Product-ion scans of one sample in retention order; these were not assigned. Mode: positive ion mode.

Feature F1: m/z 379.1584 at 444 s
149.059 [100]
177.054 [52]
121.065 [27]
195.066 [12]
150.062 [11]
167.071 [10]
178.060 [6]
93.068 [6]
81.069 [5]
105.070 [4]
159.048 [3]
91.050 [3]
151.069 [2]
107.056 [2]
103.056 [1]
179.055 [1]
122.068 [1]
82.069 [1]
196.065 [1]
94.071 [1]

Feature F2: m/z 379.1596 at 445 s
149.059 [100]
177.055 [46]
121.065 [24]
167.070 [12]
195.067 [10]
150.063 [9]
178.061 [6]
81.068 [6]
167.101 [6]
93.068 [5]
159.046 [3]
105.072 [2]
196.070 [2]
131.052 [2]
151.062 [1]
91.057 [1]
95.050 [1]
111.041 [1]
79.056 [1]
209.126 [1]
97.064 [1]

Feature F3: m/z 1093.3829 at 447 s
379.172 [100]
361.166 [93]
391.132 [90]
195.066 [63]
343.155 [56]
177.055 [49]
380.178 [35]
553.190 [29]
197.084 [22]
389.128 [18]
392.131 [18]
341.122 [15]
362.175 [14]
554.193 [12]
373.132 [12]
371.109 [10]
344.160 [9]
392.177 [8]
353.089 [8]
393.150 [8]
193.085 [8]
374.138 [8]
390.115 [8]
196.069 [7]
178.063 [7]
372.106 [7]
179.071 [7]
339.116 [7]

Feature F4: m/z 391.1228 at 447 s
177.054 [100]
195.065 [19]
178.059 [17]
179.073 [15]
196.061 [12]
109.063 [11]
151.079 [10]
133.062 [10]
145.028 [10]
161.060 [9]
81.072 [6]
307.088 [5]
149.059 [5]
137.063 [5]
151.045 [5]

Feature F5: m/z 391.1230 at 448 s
177.054 [100]
178.058 [22]
195.064 [20]
179.066 [18]
151.080 [13]
145.029 [9]
109.061 [6]
161.061 [6]
135.056 [5]
133.064 [4]
196.079 [4]

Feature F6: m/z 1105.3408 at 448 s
391.137 [100]
195.063 [51]
197.080 [31]
392.139 [22]
373.129 [21]
553.199 [19]
177.054 [14]
179.072 [12]
341.115 [10]
554.193 [9]
535.176 [7]
196.069 [6]
374.126 [5]
339.105 [4]
389.112 [4]
359.129 [4]
390.108 [3]
501.174 [3]
536.160 [3]
178.059 [3]
393.130 [3]
355.116 [3]
713.234 [3]
323.108 [3]
371.109 [2]
372.125 [2]
504.795 [2]
553.366 [2]

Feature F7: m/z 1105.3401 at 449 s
391.138 [100]
195.066 [58]
197.080 [31]
392.145 [29]
553.201 [27]
179.069 [20]
373.129 [20]
177.055 [19]
341.119 [9]
554.196 [7]
196.068 [5]
339.110 [5]
359.142 [5]
535.178 [4]
393.144 [4]
389.111 [4]
371.110 [4]
323.115 [4]
198.079 [3]
178.058 [3]
536.175 [3]
374.118 [3]
390.136 [3]
342.124 [3]
374.217 [2]
180.074 [2]
517.162 [2]
518.164 [2]

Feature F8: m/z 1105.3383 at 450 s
391.137 [100]
195.064 [47]
197.079 [32]
392.138 [21]
553.183 [21]
373.129 [21]
177.058 [18]
179.070 [12]
374.130 [10]
554.198 [9]
341.118 [9]
535.190 [7]
339.108 [7]
196.067 [6]
198.108 [5]
393.146 [5]
359.134 [4]
389.127 [3]
390.156 [3]
371.114 [3]
391.275 [3]
180.067 [3]
355.128 [3]
340.100 [2]
517.172 [2]
342.122 [2]
390.112 [2]
729.263 [2]

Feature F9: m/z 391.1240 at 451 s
177.055 [100]
179.072 [21]
195.065 [21]
178.067 [13]
197.080 [11]
151.072 [8]
161.054 [7]
106.080 [6]
81.068 [5]
105.068 [5]
118.029 [5]
342.142 [5]

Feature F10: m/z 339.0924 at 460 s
177.055 [100]
145.028 [33]
178.056 [20]
149.060 [7]
121.100 [5]
117.030 [4]
146.033 [4]
69.035 [4]

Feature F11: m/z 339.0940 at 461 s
177.054 [100]
145.027 [21]
178.055 [11]
97.033 [5]
127.033 [5]
71.049 [4]

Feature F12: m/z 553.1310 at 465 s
179.070 [100]
177.056 [18]
180.071 [12]
391.099 [10]
178.057 [3]
197.083 [3]
195.067 [3]
392.109 [3]
373.129 [2]
133.057 [1]
166.095 [1]

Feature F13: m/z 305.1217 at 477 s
269.117 [100]
131.050 [65]
205.083 [43]
204.080 [34]
101.060 [19]
270.126 [12]
107.049 [11]
145.060 [11]
83.050 [10]
287.145 [9]
206.083 [8]
149.079 [8]
135.041 [7]
155.080 [7]
197.162 [6]
251.093 [5]
132.050 [5]
175.035 [5]
176.099 [5]
204.127 [5]
117.070 [5]
105.085 [5]
241.163 [5]
288.131 [5]

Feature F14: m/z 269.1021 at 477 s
195.108 [100]
143.088 [98]
134.107 [78]
169.092 [76]
157.096 [61]
131.080 [59]
185.100 [57]
213.122 [54]
67.049 [53]

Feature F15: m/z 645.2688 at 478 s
305.136 [100]
269.117 [63]
306.140 [18]
287.128 [16]
270.119 [12]
288.138 [3]
323.145 [3]
324.143 [2]
305.269 [2]
325.141 [2]
308.149 [1]

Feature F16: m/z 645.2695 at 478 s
305.136 [100]
269.118 [60]
287.129 [16]
306.139 [16]
270.119 [13]
288.128 [3]
307.138 [3]
323.148 [3]
269.245 [1]

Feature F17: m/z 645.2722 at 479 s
305.138 [100]
269.116 [58]
287.126 [20]
306.143 [17]
270.120 [14]
323.144 [5]
288.127 [4]
307.143 [3]
241.124 [2]

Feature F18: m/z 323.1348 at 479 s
269.118 [100]
305.138 [23]
270.121 [15]
163.041 [11]
287.128 [10]
269.215 [7]
135.043 [7]
227.112 [6]
205.087 [5]
241.116 [5]
149.060 [5]
131.048 [4]
306.138 [4]
155.084 [4]
169.099 [4]
251.104 [4]
161.057 [3]
204.075 [3]
175.080 [3]
183.112 [3]
91.056 [3]
95.078 [2]
175.035 [2]
139.074 [2]
73.060 [2]
161.086 [2]
93.069 [2]
119.085 [2]

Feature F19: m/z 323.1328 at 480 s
269.119 [100]
305.141 [20]
270.123 [18]
287.123 [13]
135.042 [8]
241.121 [7]
306.138 [6]
205.085 [5]
149.060 [4]
163.040 [4]
305.248 [4]
251.111 [4]
227.118 [3]
143.087 [3]
204.111 [3]
239.214 [3]
287.303 [3]
171.111 [3]
141.067 [2]
132.056 [2]
155.090 [2]
242.126 [2]
91.055 [2]

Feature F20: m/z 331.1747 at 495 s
205.087 [100]
127.110 [99]
313.177 [75]
204.081 [47]
131.051 [41]
225.123 [31]
83.082 [30]
109.098 [29]
133.064 [26]
311.154 [25]
155.087 [24]
71.051 [23]
129.074 [22]
107.046 [22]
117.068 [21]
157.102 [20]
227.113 [19]
203.064 [18]
255.100 [18]
135.042 [18]
137.093 [17]
200.085 [16]
177.088 [15]
314.187 [14]
159.073 [14]
187.070 [14]
81.069 [14]
295.209 [14]

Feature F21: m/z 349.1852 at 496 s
331.190 [100]
313.180 [60]
295.163 [36]
127.112 [31]
225.127 [29]
332.195 [26]
227.107 [23]
314.182 [19]
71.048 [14]
145.096 [10]
187.072 [10]
204.071 [9]
205.096 [9]
79.053 [9]
117.071 [9]
161.063 [8]
171.121 [8]
283.130 [8]
99.081 [7]
121.107 [7]
149.056 [7]
81.071 [7]
129.068 [7]
243.119 [7]
95.087 [6]
183.116 [6]
196.113 [6]
135.036 [6]

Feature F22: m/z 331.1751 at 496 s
205.087 [100]
127.111 [89]
313.178 [69]
131.050 [56]
71.048 [48]
204.078 [33]
225.133 [31]
117.068 [30]
227.109 [25]
83.085 [23]
129.069 [21]
109.101 [21]
206.091 [20]
314.191 [18]
203.072 [16]
107.049 [14]
69.070 [14]
91.053 [13]
241.126 [12]
128.112 [11]
169.113 [10]
121.101 [10]
145.060 [10]
155.087 [10]
187.077 [10]
295.162 [10]
105.070 [9]
183.115 [9]

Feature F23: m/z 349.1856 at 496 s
331.190 [100]
313.180 [70]
127.111 [32]
332.191 [27]
295.170 [19]
314.191 [17]
225.128 [14]
296.171 [11]
227.107 [9]
71.048 [8]
183.119 [8]
205.082 [7]
201.091 [7]
187.079 [7]
203.070 [6]
128.114 [6]
149.057 [5]
226.138 [5]
209.101 [5]
243.102 [5]
161.058 [5]
117.070 [5]
99.077 [5]
135.042 [4]
143.085 [4]
185.062 [4]
257.155 [4]
69.067 [4]

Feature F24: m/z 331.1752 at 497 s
205.085 [100]
127.113 [78]
313.179 [53]
131.049 [47]
71.049 [40]
204.076 [30]
129.069 [19]
295.160 [19]
206.090 [15]
83.085 [14]
187.075 [14]
109.102 [14]
314.183 [13]
117.067 [13]
225.128 [13]
141.069 [12]
143.083 [11]
91.053 [10]
203.073 [10]
183.115 [10]
135.042 [9]
227.105 [8]
95.087 [7]
67.053 [6]
128.116 [6]
201.094 [6]
145.068 [6]
169.104 [6]

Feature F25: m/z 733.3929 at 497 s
331.189 [100]
332.192 [19]
349.200 [19]
313.179 [10]
350.200 [4]
257.114 [2]
314.180 [2]
333.193 [2]
225.126 [1]

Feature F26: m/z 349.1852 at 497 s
331.190 [100]
313.177 [67]
332.193 [30]
127.112 [27]
225.125 [22]
314.183 [16]
71.048 [15]
295.166 [15]
227.107 [13]
183.117 [7]
143.083 [7]
129.069 [6]
296.180 [6]
203.072 [6]
205.084 [6]
161.060 [5]
187.074 [5]
226.132 [5]
225.086 [5]
209.097 [5]
149.059 [5]
135.045 [4]
141.068 [4]
201.095 [4]
239.117 [4]
128.114 [3]
91.051 [3]
131.049 [3]

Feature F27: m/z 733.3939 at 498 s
331.190 [100]
332.194 [20]
349.201 [17]
313.179 [9]
350.202 [4]
333.194 [2]
314.186 [2]
257.117 [2]

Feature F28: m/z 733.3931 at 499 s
331.190 [100]
332.193 [19]
349.202 [19]
313.180 [10]
350.204 [4]
314.184 [2]
333.195 [2]
257.117 [2]

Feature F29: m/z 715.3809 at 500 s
331.190 [100]
332.193 [23]
349.201 [20]
313.176 [19]
350.191 [7]
314.190 [4]
315.188 [3]
311.150 [3]
333.195 [2]

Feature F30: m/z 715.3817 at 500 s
331.188 [100]
332.192 [21]
349.198 [18]
313.175 [14]
333.195 [5]
350.199 [4]
315.195 [3]
257.114 [3]
287.193 [3]

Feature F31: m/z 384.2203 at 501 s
331.188 [100]
313.181 [80]
332.195 [24]
225.128 [18]
349.199 [16]
314.182 [14]
295.165 [11]
227.106 [9]
203.069 [8]
127.113 [6]
315.215 [6]
226.133 [5]
255.161 [5]
296.175 [5]
241.153 [5]
129.069 [4]
304.222 [4]
135.042 [4]
247.128 [4]
350.310 [4]
109.108 [3]
255.126 [3]
184.115 [3]
205.080 [3]

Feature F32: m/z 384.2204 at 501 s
331.188 [100]
313.178 [52]
332.198 [24]
225.124 [23]
349.206 [18]
295.170 [15]
314.179 [14]
227.106 [8]
226.128 [7]
350.195 [6]
99.077 [5]
183.119 [5]
243.101 [5]
127.108 [5]
203.068 [5]
200.084 [5]
239.127 [4]
215.110 [4]
316.244 [4]
217.148 [4]

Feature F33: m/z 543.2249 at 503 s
177.053 [100]
169.121 [58]
345.168 [51]
195.066 [22]
346.168 [17]
178.057 [16]
149.060 [16]
327.154 [15]
123.113 [13]
363.175 [9]
187.133 [9]
175.035 [6]
170.129 [5]
299.167 [4]
167.072 [4]
124.120 [3]
327.206 [3]
328.183 [3]
196.068 [3]
347.172 [3]
151.114 [3]
159.043 [3]
111.074 [3]
317.182 [3]
381.184 [2]
179.060 [2]
328.156 [2]
81.071 [2]

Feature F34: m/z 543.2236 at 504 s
177.055 [100]
169.121 [64]
345.168 [61]
195.064 [23]
149.059 [19]
187.132 [16]
346.173 [15]
178.056 [14]
363.178 [14]
327.158 [13]
123.117 [12]
175.041 [7]
151.105 [7]
167.069 [7]
170.129 [5]
81.070 [4]
347.164 [4]
299.169 [3]
159.042 [3]
328.162 [3]
381.206 [3]
364.183 [3]
339.077 [2]
196.061 [2]
273.166 [2]
111.080 [2]
121.064 [2]
121.098 [2]

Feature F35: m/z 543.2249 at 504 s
177.055 [100]
345.168 [56]
169.123 [52]
149.058 [25]
195.064 [19]
363.176 [17]
123.115 [15]
346.178 [15]
167.074 [13]
327.164 [12]
187.133 [11]
178.062 [11]
170.127 [9]
299.161 [6]
364.173 [6]
175.042 [5]
159.047 [4]
188.143 [4]
95.083 [4]
317.173 [3]
179.068 [3]
91.056 [3]
347.174 [3]
123.154 [3]
245.080 [3]
339.099 [3]
91.027 [3]
345.336 [3]

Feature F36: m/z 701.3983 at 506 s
163.040 [100]
325.095 [35]
299.197 [33]
317.207 [25]
301.213 [17]
335.221 [14]
331.192 [14]
349.200 [11]
301.250 [10]
177.057 [9]
318.213 [9]
336.246 [8]
181.053 [8]
271.206 [8]
187.070 [8]
179.106 [7]
243.118 [7]
319.228 [7]
253.193 [7]
243.200 [7]
262.156 [6]
209.054 [6]
173.085 [6]
319.277 [6]
332.196 [6]
129.075 [5]
229.130 [5]
254.181 [5]

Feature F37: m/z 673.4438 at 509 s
301.216 [100]
273.221 [36]
319.228 [29]
127.113 [29]
255.209 [24]
302.222 [20]
274.224 [14]
291.232 [10]
331.200 [8]
189.087 [7]
313.221 [7]
283.213 [6]
299.194 [6]
179.113 [6]
243.211 [6]
155.143 [5]
109.100 [5]
275.227 [5]
221.148 [5]
257.216 [5]
149.112 [5]
201.154 [5]
137.134 [5]
337.281 [5]
245.304 [5]
158.065 [5]
203.205 [5]
231.174 [5]

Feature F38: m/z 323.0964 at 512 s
177.054 [100]
145.029 [28]
178.054 [15]
146.032 [6]
163.042 [6]
117.037 [4]
179.096 [4]

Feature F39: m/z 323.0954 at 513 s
177.053 [100]
145.027 [21]
178.055 [11]
163.035 [8]
146.028 [5]
231.110 [4]
171.111 [3]
81.067 [3]

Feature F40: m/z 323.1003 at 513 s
177.055 [100]
145.030 [20]
178.058 [15]
163.036 [11]
149.061 [5]
111.049 [4]
69.047 [4]
137.063 [4]
261.201 [4]
89.039 [4]
147.038 [4]

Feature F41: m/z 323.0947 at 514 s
177.055 [100]
145.030 [29]
178.055 [16]
163.037 [15]
79.052 [5]
111.122 [4]
244.099 [4]
117.050 [4]

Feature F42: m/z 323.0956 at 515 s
177.054 [100]
145.027 [21]
163.045 [11]
178.056 [10]
146.033 [6]
126.112 [5]
81.082 [4]
117.032 [4]

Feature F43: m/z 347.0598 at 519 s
332.052 [100]
317.025 [80]
333.052 [23]
318.046 [17]
205.085 [14]
313.172 [13]
312.167 [12]
331.180 [11]
131.084 [9]
231.094 [9]
329.171 [9]
201.087 [8]
213.124 [8]
247.160 [8]
225.195 [8]
317.168 [8]
345.156 [7]
117.067 [7]
289.078 [7]
303.020 [7]
295.166 [7]
257.122 [7]

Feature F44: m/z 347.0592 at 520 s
332.051 [100]
317.030 [83]
333.053 [27]
318.024 [17]
331.203 [10]
143.079 [10]
313.179 [9]
285.187 [9]
109.101 [8]
153.011 [7]
289.023 [7]
227.107 [7]
295.172 [7]
161.058 [6]
175.079 [6]
287.069 [6]
241.089 [6]
107.055 [6]
318.070 [6]
95.060 [5]
285.141 [5]
131.085 [5]

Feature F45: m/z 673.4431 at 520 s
301.219 [100]
273.222 [73]
127.110 [34]
319.232 [32]
302.217 [28]
255.215 [22]
283.209 [18]
274.221 [13]
291.233 [13]
320.231 [11]
337.237 [10]
331.184 [9]
128.114 [9]
313.172 [9]
214.182 [9]
318.179 [9]
199.149 [8]
221.183 [7]
207.134 [7]
205.126 [7]
256.211 [7]
292.234 [7]
283.168 [6]
257.209 [6]
338.242 [6]
180.117 [6]
179.070 [6]
207.202 [6]

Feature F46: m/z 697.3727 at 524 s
285.182 [100]
313.180 [70]
331.189 [34]
314.177 [28]
349.200 [23]
295.168 [21]
286.185 [20]
229.124 [17]
275.125 [10]
109.099 [10]
257.113 [9]
249.106 [9]
332.194 [9]
219.067 [8]
239.182 [7]
314.229 [7]
173.063 [7]
95.084 [6]
263.135 [6]
215.108 [6]
267.176 [6]
269.177 [6]
221.073 [5]
151.147 [5]
245.117 [5]
350.204 [5]
285.286 [5]
137.138 [5]

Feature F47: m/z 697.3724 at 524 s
285.183 [100]
313.179 [90]
331.191 [29]
349.198 [23]
314.179 [20]
286.188 [19]
295.170 [17]
275.125 [13]
229.121 [10]
239.182 [10]
263.125 [8]
267.169 [7]
332.193 [7]
173.059 [7]
175.070 [6]
245.117 [6]
257.112 [5]
219.073 [5]
296.169 [5]
315.192 [5]
249.114 [5]
109.104 [4]
151.149 [4]
239.106 [4]
243.131 [3]
95.087 [3]
220.074 [3]
261.110 [3]

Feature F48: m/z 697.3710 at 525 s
285.185 [100]
313.177 [98]
331.188 [28]
295.168 [19]
286.185 [19]
349.197 [18]
314.181 [18]
229.124 [16]
275.128 [15]
239.178 [11]
257.112 [9]
219.062 [9]
267.170 [9]
245.119 [9]
109.103 [6]
263.138 [6]
220.064 [6]
217.123 [6]
332.193 [5]
151.149 [5]
350.204 [4]
296.164 [4]
175.076 [4]
287.187 [4]
249.103 [4]
173.062 [4]
243.159 [4]
111.117 [4]

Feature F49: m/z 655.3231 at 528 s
313.178 [100]
285.184 [85]
331.190 [24]
349.215 [24]
295.164 [24]
286.189 [20]
314.176 [18]
219.066 [13]
267.169 [11]
229.123 [11]
109.100 [8]
239.176 [8]
95.083 [8]
241.186 [8]
175.076 [7]
205.058 [7]
173.064 [7]
239.211 [7]
329.045 [6]
245.114 [6]
476.566 [6]
203.105 [6]
249.104 [6]
149.060 [6]
215.127 [5]
349.364 [5]
123.137 [5]
159.115 [5]

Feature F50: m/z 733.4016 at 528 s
285.184 [100]
313.177 [96]
331.189 [52]
349.199 [34]
314.178 [31]
275.124 [25]
286.188 [20]
295.164 [16]
229.121 [14]
332.190 [11]
239.185 [10]
267.173 [10]
249.112 [8]
296.169 [6]
350.201 [6]
173.057 [5]
151.146 [5]
263.126 [5]
245.109 [4]
95.086 [4]
109.100 [4]
303.188 [4]
175.073 [4]
219.079 [4]
257.109 [4]
257.184 [4]
276.139 [4]
316.178 [3]

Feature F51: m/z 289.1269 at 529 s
131.048 [100]
85.065 [43]
204.078 [31]
67.055 [30]
205.087 [18]
129.070 [14]
271.128 [12]
86.067 [11]
145.063 [10]
117.070 [10]
135.042 [10]
158.062 [9]
206.102 [8]
173.099 [7]
128.063 [7]
143.084 [7]
132.055 [7]
149.015 [6]
97.064 [6]
256.115 [5]
280.241 [5]
91.055 [5]
186.056 [5]
107.048 [5]
145.027 [5]

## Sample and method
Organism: Eremophila platycalyx
Instrument: micrOTOF-Q II
Run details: material: leaf extract; phylogenetic clade: h11; setting: eremean
Title: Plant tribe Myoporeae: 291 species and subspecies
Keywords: Eremophila, Scrophulariaceae, Myoporeae, diterpenoid, serrulatane, viscidane
